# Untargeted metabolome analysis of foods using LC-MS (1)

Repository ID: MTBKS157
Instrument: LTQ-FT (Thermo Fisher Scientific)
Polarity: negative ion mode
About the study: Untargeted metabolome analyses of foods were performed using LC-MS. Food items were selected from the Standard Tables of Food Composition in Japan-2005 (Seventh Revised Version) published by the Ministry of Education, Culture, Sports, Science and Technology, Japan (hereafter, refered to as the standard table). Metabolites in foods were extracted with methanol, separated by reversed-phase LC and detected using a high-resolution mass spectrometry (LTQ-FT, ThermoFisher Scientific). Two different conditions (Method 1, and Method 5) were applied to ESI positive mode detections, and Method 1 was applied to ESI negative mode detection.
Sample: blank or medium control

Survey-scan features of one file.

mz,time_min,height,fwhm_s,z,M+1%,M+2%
533.275,100.72,1.5e3,128,-,-,-
489.212,100.72,1.4e3,46,-,-,-
517.472,100.72,1.1e3,53,-,-,-
337.133,100.72,1.0e3,56,-,-,-
381.242,100.72,9.3e2,45,-,-,-
480.816,100.72,9.1e2,13,-,-,-
343.213,100.72,8.5e2,69,-,-,-
591.281,100.72,8.4e2,16,-,-,-
482.859,100.72,8.1e2,32,-,-,-
518.260,100.72,7.7e2,16,-,-,-
531.249,100.77,2.1e3,37,-,-,-
455.276,100.77,1.2e3,24,-,-,-
523.218,100.81,2.5e3,75,-,-,-
1194.931,100.81,2.4e3,142,-,-,-
403.216,100.81,1.8e3,102,-,-,-
559.273,100.81,1.4e3,48,-,-,-
469.230,100.81,1.2e3,88,-,-,-
355.232,100.81,1.2e3,62,-,-,-
498.348,100.81,9.6e2,50,-,-,-
473.180,100.81,9.4e2,35,-,-,-
571.350,100.81,9.4e2,18,-,-,-
487.204,100.81,7.5e2,24,-,-,-
460.389,100.86,2.0e3,19,-,-,-
311.223,100.86,1.9e3,81,-,-,-
465.254,100.86,1.2e3,98,-,-,-
368.313,100.86,1.2e3,19,-,-,-
559.888,100.86,1.1e3,166,-,-,-
480.173,100.86,1.1e3,214,-,-,-
743.528,100.86,1.0e3,32,-,-,-
614.045,100.86,1.0e3,57,-,-,-
495.222,100.86,8.7e2,43,-,-,-
501.212,100.86,8.1e2,19,-,-,-
280.983,100.86,7.9e2,21,-,-,-
824.147,100.90,2.1e3,13,-,-,-
419.266,100.90,1.3e3,131,-,-,-
343.232,100.90,1.3e3,135,-,-,-
489.212,100.90,1.2e3,226,-,-,-
443.235,100.90,1.2e3,62,-,-,-
488.254,100.90,1.2e3,75,-,-,-
519.966,100.90,1.2e3,163,-,-,-
283.228,100.90,1.1e3,37,-,-,-
251.072,100.90,1.1e3,48,-,-,-
455.243,100.90,9.9e2,43,-,-,-
639.503,100.90,8.3e2,59,-,-,-
446.225,100.94,2.2e3,75,-,-,-
267.233,100.94,1.4e3,102,-,-,-
425.287,100.94,1.3e3,96,-,-,-
707.516,100.94,1.2e3,64,-,-,-
1112.912,100.94,1.1e3,27,-,-,-
422.798,100.94,9.9e2,83,-,-,-
1081.769,100.94,9.6e2,19,-,-,-
565.611,100.94,8.6e2,24,-,-,-
559.327,100.94,7.7e2,27,-,-,-
673.646,100.94,7.7e2,34,-,-,-
430.974,100.99,2.4e3,118,-,-,-
432.246,100.99,2.1e3,56,-,-,-
576.326,100.99,1.8e3,61,-,-,-
671.269,100.99,1.6e3,11,-,-,-
377.201,100.99,1.1e3,37,-,-,-
541.252,100.99,1.1e3,56,-,-,-
634.293,100.99,1.1e3,45,-,-,-
478.215,100.99,1.1e3,61,-,-,-
676.603,100.99,1.0e3,102,-,-,-
832.417,100.99,1.0e3,16,-,-,-
545.238,100.99,8.7e2,59,-,-,-
487.251,101.03,2.2e3,93,-,-,-
515.264,101.03,1.5e3,139,-,-,-
450.790,101.03,1.4e3,102,-,-,-
691.501,101.03,8.9e2,24,-,-,-
504.212,101.03,8.7e2,40,-,-,-
435.206,101.03,8.0e2,16,-,-,-
1343.900,101.08,1.9e3,134,-,-,-
548.195,101.08,1.4e3,83,-,-,-
516.728,101.08,9.5e2,16,-,-,-
773.522,101.08,8.6e2,46,-,-,-
1348.939,101.12,2.1e3,122,-,-,-
414.235,101.12,1.7e3,122,-,-,-
358.251,101.12,1.6e3,77,-,-,-
676.968,101.12,1.6e3,21,-,-,-
527.337,101.12,1.0e3,77,-,-,-
314.242,101.12,7.8e2,16,-,-,-
994.941,101.17,2.0e3,142,-,-,-
550.974,101.17,1.5e3,32,-,-,-
963.544,101.17,1.2e3,106,-,-,-
368.318,101.17,1.2e3,24,-,-,-
239.238,101.17,1.1e3,35,-,-,-
1088.800,101.17,1.1e3,24,-,-,-
559.454,101.17,9.5e2,29,-,-,-
1104.924,101.21,1.5e3,19,-,-,-
427.230,101.21,1.5e3,107,-,-,-
742.535,101.21,8.7e2,30,-,-,-
1354.019,101.26,2.1e3,131,-,-,-
920.750,101.26,1.9e3,29,-,-,-
719.443,101.26,1.4e3,96,-,-,-
783.457,101.26,1.3e3,107,-,-,-
1112.873,101.26,1.3e3,14,-,-,-
473.199,101.26,1.2e3,19,-,-,-
958.408,101.26,8.2e2,22,-,-,-
454.154,101.30,2.3e3,107,-,-,-
786.463,101.30,1.7e3,78,-,-,-
